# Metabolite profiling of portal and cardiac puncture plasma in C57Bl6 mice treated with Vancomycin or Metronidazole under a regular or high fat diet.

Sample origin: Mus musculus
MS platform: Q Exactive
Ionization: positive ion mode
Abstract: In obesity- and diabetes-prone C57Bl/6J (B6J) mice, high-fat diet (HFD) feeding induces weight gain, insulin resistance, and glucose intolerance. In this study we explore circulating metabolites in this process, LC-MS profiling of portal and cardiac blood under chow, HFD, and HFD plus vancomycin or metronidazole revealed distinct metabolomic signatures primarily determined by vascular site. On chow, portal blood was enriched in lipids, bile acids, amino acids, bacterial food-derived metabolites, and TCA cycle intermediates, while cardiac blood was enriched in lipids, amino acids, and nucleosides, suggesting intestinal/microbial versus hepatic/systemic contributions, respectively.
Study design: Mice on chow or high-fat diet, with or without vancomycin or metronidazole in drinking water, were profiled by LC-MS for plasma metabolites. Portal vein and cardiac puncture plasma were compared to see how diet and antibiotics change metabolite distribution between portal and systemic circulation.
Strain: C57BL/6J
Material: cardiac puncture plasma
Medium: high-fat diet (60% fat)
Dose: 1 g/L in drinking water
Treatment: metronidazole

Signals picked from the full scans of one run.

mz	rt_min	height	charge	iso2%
462.199	1.72	5.0e5	1	-
313.235	1.72	4.8e5	-	-
413.214	1.72	3.8e5	-	-
203.090	1.72	3.0e5	-	-
611.371	1.72	2.3e5	-	-
236.220	1.72	1.8e5	-	-
417.281	1.73	1.1e6	-	-
448.323	1.73	6.5e5	1	-
331.245	1.73	5.1e5	-	-
274.199	1.73	4.7e5	-	-
302.230	1.73	4.2e5	-	-
451.227	1.73	3.5e5	-	-
522.235	1.73	3.1e5	-	-
414.254	1.73	2.6e5	-	-
115.832	1.73	2.1e5	-	-
692.414	1.73	2.1e5	-	-
101.059	1.73	1.9e5	-	-
225.183	1.73	1.7e5	-	-
606.417	1.73	2.2e6	1	-
285.288	1.73	1.5e6	1	-
277.126	1.73	8.6e5	-	-
306.189	1.73	4.8e5	-	-
219.194	1.73	4.6e5	-	-
571.379	1.73	4.1e5	-	-
294.152	1.73	2.0e5	-	-
511.285	1.74	1.4e6	1	-
385.219	1.74	9.9e5	1	-
518.328	1.74	6.5e5	1	-
498.272	1.74	5.5e5	-	-
592.401	1.74	4.6e5	-	-
650.639	1.74	4.4e5	-	-
388.157	1.74	4.2e5	-	-
425.211	1.74	4.0e5	-	-
523.353	1.74	3.5e5	-	-
630.612	1.74	3.4e5	1	-
269.209	1.74	2.6e5	-	-
388.266	1.74	2.5e5	-	-
501.303	1.74	1.9e5	-	-
650.368	1.74	1.7e5	-	-
648.623	1.74	9.8e5	1	-
430.239	1.74	5.4e5	1	-
113.059	1.74	2.5e5	-	-
243.194	1.74	1.7e5	-	-
420.292	1.75	1.0e6	1	-
299.219	1.75	8.2e5	-	-
437.211	1.75	5.8e5	1	-
411.196	1.75	4.4e5	-	-
404.260	1.75	2.9e5	-	-
238.178	1.75	2.8e5	-	-
466.246	1.75	2.4e5	-	-
273.215	1.75	2.3e5	-	-
157.048	1.75	2.0e5	-	-
267.170	1.75	2.6e6	1	-
497.269	1.75	2.0e6	-	-
256.189	1.75	1.4e6	-	-
317.230	1.75	1.2e6	1	-
385.255	1.75	7.3e5	1	-
403.266	1.75	7.1e5	-	-
579.389	1.75	5.6e5	-	-
425.249	1.75	4.4e5	-	-
371.204	1.75	4.3e5	-	-
211.108	1.75	3.5e5	-	-
397.218	1.75	2.8e5	-	-
646.607	1.75	2.6e5	-	-
636.623	1.75	2.5e5	-	-
256.116	1.75	2.2e5	-	-
330.150	1.75	1.9e5	-	-
651.641	1.75	1.8e5	-	-
98.983	1.75	1.7e5	-	-
392.225	1.75	1.9e6	1	-
360.235	1.75	1.6e6	-	-
622.608	1.75	1.1e6	1	-
375.198	1.75	1.1e6	-	-
620.592	1.75	6.1e5	1	-
253.178	1.75	3.7e5	-	-
604.599	1.75	3.6e5	-	-
103.800	1.75	2.7e5	-	-
217.142	1.75	2.4e5	-	-
343.126	1.75	2.3e5	-	-
634.608	1.75	2.1e5	-	-
401.250	1.75	1.9e5	-	-
288.215	1.75	1.9e5	-	-
455.261	1.75	1.8e5	-	-
419.177	1.75	1.7e5	-	-
155.046	1.75	1.7e5	-	-
102.091	1.75	1.6e5	-	-
371.240	1.76	1.2e6	-	-
246.168	1.76	6.1e5	-	-
423.196	1.76	4.1e5	-	-
315.131	1.76	3.4e5	-	-
174.148	1.76	3.3e5	-	-
157.121	1.76	3.2e5	-	-
543.350	1.76	3.1e5	-	-
411.234	1.76	3.0e5	-	-
272.184	1.76	2.4e5	-	-
383.203	1.76	2.3e5	-	-
325.234	1.76	2.0e5	-	-
265.178	1.76	1.9e5	-	-
602.582	1.76	1.8e5	-	-
461.271	1.76	2.7e6	-	-
